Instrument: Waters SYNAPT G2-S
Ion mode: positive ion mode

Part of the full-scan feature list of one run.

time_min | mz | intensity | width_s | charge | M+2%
1.05 | 177.089 | 1.1e3 | 11 | - | -
1.82 | 820.586 | 1.1e3 | 8 | - | -
1.87 | 710.195 | 1.1e3 | 6 | - | -
1.89 | 109.099 | 1.1e3 | 8 | - | -
2.00 | 165.125 | 1.0e3 | 10 | - | -
2.05 | 806.710 | 1.1e3 | 6 | - | -
2.05 | 379.147 | 1.0e3 | 9 | - | -
2.09 | 459.275 | 1.0e3 | 14 | - | -
2.11 | 210.153 | 1.1e3 | 9 | - | -
2.11 | 150.090 | 1.1e3 | 13 | - | -
2.12 | 348.179 | 1.1e3 | 14 | - | -
2.20 | 145.063 | 9.9e2 | 11 | - | -
2.22 | 226.141 | 1.1e3 | 15 | - | -
2.22 | 398.122 | 1.1e3 | 8 | - | -
2.27 | 510.247 | 1.1e3 | 8 | - | -
2.27 | 377.322 | 1.1e3 | 5 | - | -
2.29 | 328.205 | 9.8e2 | 4 | - | -
2.31 | 806.711 | 1.1e3 | 16 | - | -
2.31 | 513.411 | 1.0e3 | 10 | - | -
2.32 | 143.069 | 9.7e2 | 12 | - | -
2.34 | 540.154 | 1.1e3 | 8 | - | -
2.36 | 264.120 | 1.1e3 | 12 | - | -
2.36 | 151.084 | 9.8e2 | 9 | - | -
2.36 | 347.110 | 9.8e2 | 11 | - | -
2.37 | 404.170 | 1.1e3 | 4 | - | -
2.37 | 207.099 | 1.1e3 | 18 | - | -
2.39 | 345.131 | 1.1e3 | 17 | - | -
2.39 | 291.086 | 9.6e2 | 15 | - | -
2.41 | 472.444 | 1.1e3 | 19 | - | -
2.41 | 219.065 | 1.0e3 | 9 | - | -
2.41 | 253.223 | 9.9e2 | 15 | - | -
2.43 | 532.376 | 1.1e3 | 23 | - | -
2.43 | 159.078 | 1.1e3 | 18 | - | -
2.45 | 222.110 | 1.0e3 | 9 | - | -
2.47 | 290.137 | 1.1e3 | 41 | - | -
2.49 | 320.148 | 8.6e2 | 8 | - | -
2.51 | 471.112 | 9.9e2 | 15 | - | -
2.51 | 335.336 | 9.8e2 | 28 | - | -
2.51 | 219.029 | 9.7e2 | 6 | - | -
2.52 | 300.212 | 1.1e3 | 22 | - | -
2.52 | 214.104 | 1.1e3 | 22 | - | -
2.54 | 537.479 | 9.9e2 | 21 | - | -
2.54 | 352.120 | 9.3e2 | 4 | - | -
2.56 | 792.695 | 1.1e3 | 14 | - | -
2.56 | 364.203 | 1.0e3 | 8 | - | -
2.56 | 471.173 | 1.0e3 | 17 | - | -
2.57 | 363.152 | 1.1e3 | 22 | - | -
2.57 | 501.182 | 1.0e3 | 18 | - | -
2.59 | 218.079 | 1.1e3 | 6 | - | -
2.61 | 161.060 | 1.1e3 | 34 | - | -
2.61 | 387.121 | 1.0e3 | 4 | - | -
2.61 | 267.131 | 9.9e2 | 16 | - | -
2.61 | 502.491 | 8.9e2 | 4 | - | -
2.63 | 193.050 | 1.1e3 | 21 | - | -
2.63 | 423.188 | 9.7e2 | 12 | - | -
2.63 | 403.146 | 8.7e2 | 9 | - | -
2.64 | 821.730 | 1.1e3 | 21 | - | -
2.64 | 272.110 | 1.0e3 | 17 | - | -
2.64 | 136.074 | 1.0e3 | 12 | - | -
2.64 | 242.117 | 7.9e2 | 7 | - | -
2.66 | 332.351 | 1.1e3 | 20 | - | -
2.66 | 173.059 | 1.1e3 | 19 | - | -
2.66 | 170.115 | 9.4e2 | 14 | - | -
2.68 | 394.182 | 1.0e3 | 5 | - | -
2.69 | 100.074 | 1.1e3 | 28 | - | -
2.69 | 125.094 | 1.1e3 | 10 | - | -
2.72 | 150.089 | 9.6e2 | 30 | - | -
2.72 | 329.155 | 9.4e2 | 39 | - | -
2.72 | 218.079 | 9.3e2 | 7 | - | -
2.74 | 469.223 | 1.1e3 | 10 | - | -
2.74 | 239.145 | 9.7e2 | 11 | - | -
2.74 | 345.112 | 9.6e2 | 9 | - | -
2.74 | 205.084 | 8.8e2 | 8 | - | -
2.74 | 451.356 | 8.7e2 | 8 | - | -
2.74 | 253.224 | 8.5e2 | 7 | - | -
2.74 | 312.358 | 8.3e2 | 13 | - | -
2.76 | 415.168 | 1.1e3 | 53 | - | -
2.76 | 795.714 | 1.1e3 | 9 | - | -
2.76 | 226.141 | 8.1e2 | 6 | - | -
2.76 | 372.144 | 7.9e2 | 12 | - | -
2.77 | 780.695 | 1.1e3 | 26 | - | -
2.77 | 580.287 | 1.1e3 | 15 | - | -
2.77 | 225.091 | 8.8e2 | 8 | - | -
2.77 | 219.029 | 8.3e2 | 9 | - | -
2.79 | 776.562 | 1.0e3 | 7 | - | -
2.79 | 356.111 | 8.5e2 | 11 | - | -
2.83 | 542.558 | 1.0e3 | 43 | - | -
2.83 | 820.588 | 9.6e2 | 9 | - | -
2.83 | 263.091 | 9.4e2 | 23 | - | -
2.84 | 272.110 | 1.1e3 | 22 | - | -
2.84 | 377.321 | 8.7e2 | 8 | - | -
2.84 | 220.061 | 7.9e2 | 5 | - | -
2.86 | 418.184 | 9.0e2 | 17 | - | -
2.86 | 139.986 | 8.5e2 | 5 | - | -
2.86 | 584.463 | 8.5e2 | 15 | - | -
2.86 | 408.357 | 8.3e2 | 15 | - | -
2.86 | 233.080 | 8.2e2 | 8 | - | -
2.88 | 336.215 | 9.4e2 | 23 | - | -
2.88 | 303.062 | 9.1e2 | 18 | - | -
2.88 | 451.357 | 7.7e2 | 10 | - | -
2.88 | 438.372 | 7.2e2 | 9 | - | -
2.88 | 177.110 | 7.2e2 | 16 | - | -
2.89 | 147.078 | 9.3e2 | 15 | - | -
2.91 | 513.412 | 1.1e3 | 12 | - | -
2.91 | 274.077 | 9.4e2 | 12 | - | -
2.91 | 332.350 | 9.1e2 | 10 | - | -
2.91 | 433.223 | 8.0e2 | 15 | - | -
2.91 | 219.029 | 7.8e2 | 12 | - | -
2.93 | 650.240 | 1.0e3 | 19 | - | -
2.93 | 795.714 | 9.4e2 | 21 | - | -
2.93 | 360.332 | 7.9e2 | 10 | - | -
2.95 | 469.223 | 9.1e2 | 9 | - | -
2.95 | 226.140 | 8.9e2 | 18 | - | -
2.96 | 825.761 | 9.0e2 | 22 | - | -
2.96 | 392.204 | 8.8e2 | 17 | - | -
2.96 | 783.715 | 8.7e2 | 11 | - | -
2.96 | 239.145 | 8.3e2 | 14 | - | -
2.96 | 489.047 | 6.7e2 | 10 | - | -
2.99 | 291.102 | 1.0e3 | 11 | - | -
2.99 | 299.109 | 9.6e2 | 21 | - | -
2.99 | 111.042 | 8.0e2 | 7 | - | -
2.99 | 183.063 | 7.2e2 | 14 | - | -
2.99 | 287.054 | 6.9e2 | 13 | - | -
3.01 | 335.336 | 9.0e2 | 56 | - | -
3.01 | 377.321 | 6.9e2 | 16 | - | -
3.03 | 318.072 | 7.2e2 | 9 | - | -
3.04 | 837.763 | 8.4e2 | 8 | - | -
3.06 | 326.961 | 7.4e2 | 10 | - | -
3.06 | 126.076 | 7.2e2 | 10 | - | -
3.06 | 303.103 | 7.1e2 | 11 | - | -
3.08 | 271.114 | 9.2e2 | 6 | - | -
3.08 | 780.694 | 7.5e2 | 16 | - | -
3.08 | 342.013 | 7.0e2 | 6 | - | -
3.08 | 379.045 | 6.0e2 | 6 | - | -
3.09 | 310.136 | 1.1e3 | 8 | - | -
3.09 | 532.376 | 9.7e2 | 38 | - | -
3.09 | 212.234 | 9.3e2 | 13 | - | -
3.11 | 404.091 | 6.9e2 | 9 | - | -
3.11 | 149.094 | 6.6e2 | 10 | - | -
3.11 | 298.144 | 6.1e2 | 10 | - | -
3.11 | 343.146 | 6.0e2 | 7 | - | -
3.13 | 173.060 | 8.0e2 | 7 | - | -
3.13 | 120.010 | 6.8e2 | 9 | - | -
3.13 | 362.193 | 6.6e2 | 8 | - | -
3.13 | 615.477 | 6.6e2 | 18 | - | -
3.13 | 181.167 | 5.9e2 | 19 | - | -
3.13 | 230.137 | 5.9e2 | 7 | - | -
3.15 | 167.034 | 9.6e2 | 13 | - | -
3.15 | 659.470 | 7.7e2 | 20 | - | -
3.15 | 820.585 | 7.2e2 | 14 | - | -
3.15 | 293.100 | 6.4e2 | 8 | - | -
3.15 | 681.483 | 6.0e2 | 31 | - | -
3.16 | 156.111 | 9.5e2 | 7 | - | -
3.16 | 488.351 | 5.7e2 | 13 | - | -
3.20 | 725.218 | 1.0e3 | 9 | 1 | 56
3.20 | 459.268 | 1.0e3 | 9 | - | -
3.20 | 835.737 | 6.2e2 | 9 | - | -
3.23 | 395.188 | 8.6e2 | 32 | - | -
3.23 | 593.433 | 5.8e2 | 8 | - | -
3.23 | 155.086 | 5.0e2 | 6 | - | -
3.26 | 659.504 | 7.6e2 | 20 | - | -
3.28 | 652.400 | 8.2e2 | 26 | - | -
3.28 | 285.215 | 6.7e2 | 9 | - | -
3.28 | 849.755 | 6.7e2 | 21 | - | -
3.28 | 433.156 | 6.4e2 | 12 | - | -
3.28 | 696.428 | 6.4e2 | 13 | - | -
3.28 | 403.142 | 5.0e2 | 5 | - | -
3.29 | 392.203 | 1.0e3 | 47 | - | -
3.29 | 249.120 | 8.0e2 | 22 | - | -
3.29 | 372.219 | 5.8e2 | 16 | - | -
3.31 | 276.103 | 1.0e3 | 14 | - | -
3.31 | 377.320 | 8.3e2 | 13 | - | -
3.31 | 660.476 | 7.8e2 | 18 | - | -
3.31 | 400.245 | 6.8e2 | 12 | - | -
3.31 | 452.200 | 5.3e2 | 13 | - | -
3.31 | 405.205 | 5.3e2 | 18 | - | -
3.31 | 269.045 | 4.8e2 | 8 | - | -
3.31 | 791.580 | 4.5e2 | 8 | - | -
3.31 | 484.375 | 4.3e2 | 7 | - | -
3.33 | 834.601 | 8.7e2 | 32 | - | -
3.33 | 416.031 | 7.2e2 | 20 | - | -
3.33 | 438.325 | 7.2e2 | 7 | - | -
3.33 | 286.216 | 7.2e2 | 9 | - | -
3.33 | 423.159 | 6.8e2 | 8 | - | -
3.33 | 572.428 | 6.2e2 | 20 | - | -
3.33 | 796.530 | 5.6e2 | 12 | - | -
3.33 | 196.076 | 5.1e2 | 11 | - | -
3.33 | 486.182 | 5.1e2 | 9 | - | -
3.35 | 837.758 | 9.6e2 | 15 | - | -
3.35 | 373.126 | 8.3e2 | 22 | - | -
3.35 | 190.084 | 7.6e2 | 7 | - | -
3.35 | 275.045 | 7.4e2 | 13 | - | -
3.35 | 346.341 | 7.0e2 | 11 | - | -
3.35 | 375.153 | 5.9e2 | 10 | - | -
3.35 | 343.127 | 5.8e2 | 8 | - | -
3.35 | 401.136 | 5.6e2 | 7 | - | -
3.35 | 374.372 | 5.6e2 | 14 | - | -
3.35 | 317.063 | 5.3e2 | 9 | - | -
3.35 | 374.122 | 5.2e2 | 8 | - | -
3.35 | 346.305 | 5.1e2 | 15 | - | -
